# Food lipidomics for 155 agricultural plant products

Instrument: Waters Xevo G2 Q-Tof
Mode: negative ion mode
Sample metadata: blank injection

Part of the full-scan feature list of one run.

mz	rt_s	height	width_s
139.007	500	1.5e2	1
432.629	500	2.4e2	1
257.820	500	2.4e2	3
130.038	500	2.1e2	1
123.057	500	1.9e2	2
318.713	500	1.6e2	2
226.898	501	1.6e2	1
219.844	501	3.3e2	2
106.040	501	2.2e2	3
162.892	501	1.6e2	2
141.069	501	1.6e2	2
124.050	501	3.0e2	2
695.470	501	2.2e2	1
432.636	502	1.5e2	2
139.003	502	2.8e2	2
148.051	502	1.6e2	2
671.457	502	4.2e2	5
187.940	502	2.0e2	4
129.019	502	1.7e2	2
137.011	502	1.6e2	1
136.048	502	2.4e2	1
157.931	502	1.8e2	4
180.856	503	2.3e2	2
255.824	503	2.0e2	1
324.713	503	1.8e2	4
216.886	503	1.6e2	2
219.848	503	4.1e2	5
134.033	503	2.6e2	3
100.934	503	3.1e2	3
181.942	504	2.3e2	2
695.459	504	2.8e2	6
162.896	504	2.0e2	2
243.899	504	4.0e2	5
106.036	504	1.6e2	3
257.819	505	2.3e2	4
182.837	505	2.0e2	4
693.444	505	2.0e2	3
320.711	505	4.2e2	2
123.057	505	2.6e2	2
106.044	505	2.0e2	2
